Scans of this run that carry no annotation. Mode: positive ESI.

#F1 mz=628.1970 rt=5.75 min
121.012 [15.92] 223.065 [37.89] 224.068 [14.01] 281.054 [14.01] 285.011 [39.82] 355.073 [100.00] 356.070 [48.10] 357.070 [14.33] 359.025 [16.88] 371.100 [83.11] 372.102 [67.82] 373.087 [17.52] 373.112 [17.52] 429.086 [20.70]

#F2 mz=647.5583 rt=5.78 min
173.133 [4.18] 178.169 [3.29] 236.145 [3.49] 291.247 [5.88] 294.147 [3.29] 392.306 [5.08] 419.128 [3.19] 463.298 [3.69] 471.424 [3.59] 475.312 [3.88] 583.249 [3.19] 623.015 [3.59] 645.337 [5.38] 647.558 [100.00]

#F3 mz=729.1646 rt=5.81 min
164.082 [13.61] 184.076 [100.00] 337.113 [14.28] 591.111 [18.37] 663.122 [14.62] 663.168 [16.32] 664.128 [25.51] 665.137 [18.37] 685.459 [17.00] 686.442 [16.32] 693.137 [37.74] 694.152 [31.98] 707.137 [14.28] 712.133 [16.32]

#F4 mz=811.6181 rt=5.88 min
184.075 [100.00] 185.079 [4.64]

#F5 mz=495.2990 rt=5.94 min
90.977 [8.83] 117.966 [13.24] 188.945 [8.51] 208.905 [8.51] 238.112 [9.78] 296.069 [10.41] 360.323 [11.36] 391.184 [10.72] 391.267 [11.04] 404.757 [9.47] 444.805 [11.36] 449.396 [9.78] 489.801 [9.15] 495.302 [100.00]

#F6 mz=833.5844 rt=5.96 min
146.981 [11.58] 184.044 [7.02] 184.074 [100.00] 284.825 [7.21] 495.808 [7.59] 626.672 [9.11] 649.524 [42.71] 650.525 [16.51] 651.530 [8.16] 692.608 [7.02] 772.557 [9.49] 773.507 [38.34] 775.503 [8.92] 833.592 [75.70]

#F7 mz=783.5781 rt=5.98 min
123.123 [3.82] 146.983 [7.78] 184.075 [100.00] 185.082 [5.55] 467.258 [4.18] 577.517 [6.92] 599.509 [17.22] 600.500 [6.20] 647.555 [3.82] 723.492 [10.38] 724.486 [6.27] 780.587 [4.90] 783.575 [28.69]

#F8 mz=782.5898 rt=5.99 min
146.981 [28.12] 184.073 [100.00] 193.089 [10.00] 343.223 [6.78] 361.274 [7.46] 362.285 [8.98] 577.521 [16.10] 597.483 [8.64] 599.490 [15.09] 600.511 [9.66] 723.497 [15.26] 724.485 [18.81] 725.505 [8.14] 782.579 [97.46]

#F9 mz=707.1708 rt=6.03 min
190.903 [14.05] 223.057 [6.30] 282.053 [13.51] 286.012 [7.21] 313.274 [7.21] 371.097 [9.55] 372.101 [7.93] 373.100 [8.83] 398.878 [7.57] 430.085 [9.55] 431.081 [11.71] 578.589 [7.75] 700.403 [7.21] 707.164 [100.00]

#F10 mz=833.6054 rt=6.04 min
86.097 [16.02] 184.073 [100.00] 228.099 [12.89] 267.998 [14.63] 273.057 [12.19] 382.722 [12.19] 454.254 [14.29] 627.528 [24.38] 648.654 [14.98] 649.510 [66.18] 650.510 [18.12] 773.495 [24.73] 774.520 [38.32] 831.646 [19.51]

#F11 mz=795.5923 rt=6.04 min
111.118 [9.00] 120.095 [9.69] 132.987 [12.11] 184.073 [100.00] 185.076 [32.86] 190.903 [15.58] 258.051 [13.15] 358.817 [12.11] 400.741 [10.38] 410.706 [16.96] 476.653 [11.77] 577.842 [10.72] 749.493 [10.38] 792.606 [9.00]

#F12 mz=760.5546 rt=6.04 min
184.074 [100.00] 185.080 [4.06]

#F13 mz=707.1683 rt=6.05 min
281.049 [2.78] 283.042 [2.60] 298.084 [2.19] 355.068 [3.32] 356.072 [3.10] 361.023 [2.60] 371.102 [3.37] 372.105 [4.60] 373.099 [4.05] 429.088 [2.05] 446.131 [3.60] 447.109 [2.64] 663.441 [3.32] 707.169 [100.00]

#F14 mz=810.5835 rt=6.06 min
184.075 [100.00] 185.077 [4.83] 808.578 [3.88]

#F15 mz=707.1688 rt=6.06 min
80.946 [5.15] 357.071 [4.47] 358.068 [2.91] 371.100 [6.64] 372.107 [3.93] 373.093 [3.39] 377.039 [2.85] 381.295 [2.71] 429.090 [3.05] 434.087 [2.91] 449.090 [2.71] 523.136 [2.71] 703.619 [2.78] 707.169 [100.00]

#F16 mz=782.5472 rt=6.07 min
146.984 [10.09] 184.074 [100.00] 185.075 [7.65] 198.919 [4.28] 284.812 [6.12] 321.972 [4.08] 491.651 [3.98] 577.536 [6.32] 599.506 [22.12] 600.492 [5.81] 647.564 [7.44] 723.491 [15.80] 724.482 [9.58] 780.540 [7.24]

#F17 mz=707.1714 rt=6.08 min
175.047 [4.46] 185.087 [6.16] 190.901 [4.32] 202.056 [4.46] 224.064 [5.64] 226.039 [3.93] 373.106 [5.77] 404.797 [4.32] 477.285 [4.06] 504.335 [4.32] 538.757 [5.37] 563.923 [4.85] 705.561 [4.72] 707.170 [100.00]

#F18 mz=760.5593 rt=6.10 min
184.075 [100.00] 185.080 [7.71]

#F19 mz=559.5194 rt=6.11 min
80.946 [2.41] 200.959 [2.47] 222.849 [2.15] 224.019 [2.15] 236.177 [2.60] 247.171 [2.03] 277.138 [1.52] 284.815 [4.69] 326.979 [2.28] 437.310 [3.11] 509.859 [1.65] 539.414 [1.90] 557.462 [2.22] 559.518 [100.00]

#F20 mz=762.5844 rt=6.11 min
184.075 [100.00] 185.076 [8.01] 760.587 [35.72] 762.594 [3.32]

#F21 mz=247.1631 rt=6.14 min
124.087 [100.00] 148.079 [5.93] 165.114 [9.08] 194.872 [5.41] 199.985 [6.11] 206.135 [6.11] 212.880 [7.68] 222.860 [6.46]

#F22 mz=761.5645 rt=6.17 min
184.074 [100.00] 185.081 [3.34]

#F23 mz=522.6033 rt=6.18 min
139.081 [10.50] 146.907 [7.61] 175.087 [10.24] 183.970 [9.19] 186.131 [11.02] 187.987 [12.07] 190.904 [26.51] 196.867 [6.82] 268.304 [6.82] 313.153 [7.61] 352.073 [10.50] 445.446 [8.40] 519.262 [7.61] 522.599 [100.00]

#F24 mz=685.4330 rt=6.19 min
156.934 [4.34] 158.968 [5.21] 184.074 [4.63] 190.902 [11.43] 302.822 [4.78] 317.061 [4.63] 325.858 [4.05] 337.067 [4.05] 344.770 [9.12] 346.942 [5.93] 404.751 [5.64] 473.290 [5.64] 480.870 [4.92] 685.434 [100.00]

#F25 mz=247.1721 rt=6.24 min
80.946 [9.92] 124.088 [100.00] 125.091 [16.86] 126.044 [4.30] 189.123 [3.97] 206.143 [9.09] 217.885 [6.45] 230.152 [11.74] 247.168 [4.96]

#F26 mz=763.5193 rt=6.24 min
101.070 [4.26] 184.075 [100.00] 185.079 [8.12] 760.584 [35.52] 761.583 [16.47]

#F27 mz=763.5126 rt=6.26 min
101.072 [11.99] 184.074 [100.00] 760.585 [37.28] 761.585 [27.03]

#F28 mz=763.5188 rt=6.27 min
101.072 [12.51] 184.075 [100.00] 185.079 [3.91] 760.585 [42.87] 761.589 [28.25]

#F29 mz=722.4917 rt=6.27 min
184.891 [4.70] 495.269 [5.59] 551.335 [5.36] 552.346 [3.09] 607.380 [6.31] 663.446 [11.90] 664.462 [5.47] 685.332 [3.21] 685.436 [100.00] 686.349 [3.93] 686.436 [30.18]

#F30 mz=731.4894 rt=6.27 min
184.075 [58.15] 337.874 [13.27] 415.948 [12.24] 475.663 [13.27] 482.964 [10.21] 493.202 [9.86] 495.265 [10.55] 497.267 [10.21] 669.018 [10.21] 685.441 [36.06] 686.437 [52.73] 687.439 [100.00] 688.442 [26.88] 688.994 [10.21]

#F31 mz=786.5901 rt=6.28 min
122.093 [5.36] 146.982 [10.19] 166.062 [4.48] 184.074 [100.00] 185.076 [5.71] 342.774 [5.09] 599.496 [4.74] 600.505 [4.65] 663.457 [17.55] 723.485 [5.09] 782.572 [15.71] 783.560 [17.82] 784.565 [15.37] 786.599 [56.35]

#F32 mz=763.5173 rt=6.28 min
101.073 [10.06] 184.075 [100.00] 185.079 [7.26] 760.583 [26.88] 761.589 [18.64]

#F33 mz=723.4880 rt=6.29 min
496.265 [3.31] 607.394 [5.74] 663.467 [10.16] 664.459 [4.45] 685.434 [100.00] 686.441 [29.76] 687.436 [6.75]

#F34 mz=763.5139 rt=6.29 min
101.071 [16.10] 184.075 [100.00] 185.079 [7.93] 760.586 [52.39] 761.589 [29.79]

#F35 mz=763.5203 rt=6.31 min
101.072 [10.66] 184.074 [100.00] 185.073 [8.04] 760.582 [33.76] 761.590 [17.79]

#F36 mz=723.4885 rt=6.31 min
495.262 [3.93] 551.337 [3.24] 607.388 [3.89] 608.386 [4.26] 663.454 [11.71] 664.460 [3.56] 685.435 [100.00] 686.372 [3.64] 686.439 [41.43] 687.449 [6.22]

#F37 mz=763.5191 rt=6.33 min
101.072 [11.74] 184.075 [100.00] 185.078 [6.54] 760.585 [45.63] 761.587 [20.57]

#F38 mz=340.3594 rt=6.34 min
80.951 [12.21] 123.046 [8.65] 128.109 [7.64] 211.095 [5.60] 219.214 [5.60] 239.239 [7.64] 242.849 [9.67] 245.216 [4.32] 279.156 [11.45] 284.814 [10.18] 298.198 [14.25] 321.311 [5.85] 338.355 [17.30] 340.363 [100.00]

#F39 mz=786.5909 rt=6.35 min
124.088 [6.45] 184.074 [100.00] 185.079 [7.24] 190.898 [5.65] 284.818 [9.78] 577.530 [5.50] 599.496 [9.05] 648.572 [5.79] 658.640 [4.78] 664.446 [5.14] 782.552 [16.50] 783.576 [10.79] 784.564 [6.88] 786.602 [37.57]

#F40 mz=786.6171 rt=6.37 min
124.090 [5.57] 146.983 [3.86] 184.074 [100.00] 185.078 [7.78] 280.806 [3.20] 599.507 [4.19] 600.505 [4.19] 663.456 [4.86] 724.510 [5.90] 782.564 [10.26] 783.582 [10.70]

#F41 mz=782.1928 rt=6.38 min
146.983 [17.90] 184.075 [100.00] 185.075 [7.35] 373.222 [6.76] 568.637 [5.80] 577.516 [7.11] 578.521 [5.92] 599.499 [8.89] 600.509 [7.82] 647.547 [6.04] 664.452 [8.17] 723.495 [8.41] 724.498 [6.76] 782.191 [51.76]

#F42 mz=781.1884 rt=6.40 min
184.073 [19.36] 208.033 [3.56] 282.053 [3.51] 298.084 [3.68] 299.081 [3.23] 300.063 [3.68] 355.067 [6.05] 357.066 [4.13] 371.095 [3.85] 372.101 [5.77] 373.105 [4.02] 599.504 [7.47] 723.499 [4.36] 781.190 [100.00]

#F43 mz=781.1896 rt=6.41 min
184.074 [22.84] 355.075 [9.58] 356.072 [4.79] 371.099 [7.10] 372.103 [9.92] 373.105 [9.92] 447.128 [6.59] 599.507 [11.98] 600.513 [6.59] 723.493 [14.03] 724.503 [5.30] 778.235 [5.56] 779.605 [4.79] 781.186 [100.00]

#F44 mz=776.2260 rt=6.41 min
223.065 [32.81] 281.049 [26.56] 297.088 [30.20] 299.063 [47.92] 341.015 [48.44] 342.775 [26.56] 344.769 [30.74] 355.068 [51.03] 357.067 [32.30] 371.107 [100.00] 429.084 [28.12] 430.084 [48.44] 445.111 [31.25] 446.120 [31.76]

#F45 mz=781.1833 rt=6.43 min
146.982 [4.89] 184.074 [49.29] 266.852 [4.89] 342.768 [9.19] 355.070 [11.46] 357.062 [6.80] 445.123 [7.64] 446.128 [10.26] 447.131 [8.00] 599.500 [14.32] 600.503 [10.86] 723.496 [11.33] 724.466 [10.14] 781.188 [100.00]

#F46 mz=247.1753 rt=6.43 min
80.947 [7.42] 124.088 [100.00] 124.132 [4.06] 125.081 [4.53] 165.117 [11.02] 190.104 [3.83] 206.143 [8.12] 218.885 [3.02]

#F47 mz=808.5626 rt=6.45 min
146.986 [6.92] 158.102 [4.22] 184.075 [100.00] 284.820 [3.67] 386.787 [4.97] 524.367 [5.30] 553.285 [6.92] 625.508 [4.86] 748.892 [3.78] 749.492 [7.24] 751.503 [4.11] 794.719 [3.78] 806.595 [4.32] 808.572 [28.76]

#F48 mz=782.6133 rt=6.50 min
146.982 [11.50] 184.075 [100.00] 342.770 [5.99] 392.305 [4.55] 402.726 [4.91] 411.823 [4.31] 433.902 [4.07] 498.388 [4.43] 577.532 [5.51] 616.893 [4.43] 619.543 [4.55] 723.487 [5.99] 780.525 [4.43] 780.600 [6.95]

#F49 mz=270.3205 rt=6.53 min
126.141 [8.10] 184.887 [8.94] 229.038 [6.70] 265.985 [10.89] 270.317 [100.00]

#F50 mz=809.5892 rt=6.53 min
146.979 [8.23] 184.074 [100.00] 207.172 [6.54] 220.875 [7.39] 233.182 [9.49] 306.819 [12.45] 308.817 [7.81] 316.852 [7.59] 369.773 [7.17] 625.533 [11.40] 724.655 [8.44] 749.505 [14.77] 750.515 [9.28] 809.584 [36.72]

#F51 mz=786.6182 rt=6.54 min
146.984 [6.14] 184.074 [100.00] 185.077 [13.88] 342.768 [4.63] 447.834 [4.23] 599.503 [4.54] 619.531 [4.39] 647.561 [4.39] 723.491 [5.42] 724.506 [3.99] 726.692 [4.15] 782.581 [6.14] 783.588 [8.45] 784.586 [6.22]

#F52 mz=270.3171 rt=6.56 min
81.887 [5.51] 142.927 [11.47] 186.219 [10.32] 236.170 [8.26] 242.245 [8.72] 254.249 [15.37] 270.320 [100.00]

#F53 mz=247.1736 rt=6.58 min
80.948 [8.36] 120.966 [5.11] 124.087 [100.00] 125.092 [17.02] 163.966 [3.24] 165.112 [3.15] 189.115 [7.37] 206.140 [13.96] 240.880 [3.15]

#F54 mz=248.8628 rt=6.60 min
80.948 [17.27] 124.088 [100.00] 125.096 [5.30] 148.089 [4.85] 165.116 [3.33] 206.145 [5.15] 247.167 [3.49]

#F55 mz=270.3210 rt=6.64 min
148.083 [4.91] 186.223 [7.13] 189.003 [5.23] 191.011 [4.12] 203.005 [6.18] 257.115 [5.55] 268.701 [4.28] 270.318 [100.00]

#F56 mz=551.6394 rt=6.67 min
161.068 [8.59] 164.004 [9.55] 216.925 [17.84] 218.856 [11.78] 249.178 [9.55] 258.819 [12.10] 300.809 [10.19] 344.808 [9.24] 375.239 [13.06] 376.873 [13.06] 386.177 [9.55] 412.750 [9.24] 426.736 [9.24] 551.636 [100.00]

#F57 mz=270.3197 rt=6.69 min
156.947 [8.41] 186.220 [16.35] 211.093 [7.21] 270.317 [100.00]

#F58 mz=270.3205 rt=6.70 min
80.948 [6.67] 135.010 [7.28] 227.254 [6.06] 270.318 [100.00]

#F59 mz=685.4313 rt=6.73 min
182.874 [5.21] 200.099 [3.63] 210.010 [3.75] 268.825 [3.51] 282.842 [4.60] 299.058 [3.63] 317.202 [5.08] 348.787 [3.99] 417.267 [5.21] 448.791 [4.36] 481.816 [4.24] 683.427 [3.63] 683.463 [3.99] 685.437 [100.00]

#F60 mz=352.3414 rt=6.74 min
75.026 [31.62] 87.062 [10.85] 93.038 [20.79] 97.101 [20.79] 111.039 [11.75] 141.113 [11.75] 191.031 [10.85] 231.211 [16.26] 235.208 [11.15] 328.794 [12.65] 329.174 [11.44] 329.322 [100.00] 350.204 [17.77] 352.346 [35.84]

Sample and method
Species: Homo sapiens
MS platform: maXis
Study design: Human blood plasma was collected over time after a dose of probe drugs (omeprazole, dextromethorphan, caffeine, midazolam) before and after antibiotic treatment to test how the gut microbiome affects drug metabolism. The data also serve to test ion identity networking.
Preparation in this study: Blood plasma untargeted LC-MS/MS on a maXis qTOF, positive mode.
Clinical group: before antibiotics
Material: blood plasma
Treatment: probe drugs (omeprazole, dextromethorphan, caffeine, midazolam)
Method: LC-MS/MS positive mode maXis
Time: 240 min after dosing
Study: INN - Drug Metabolism Blood
Accession: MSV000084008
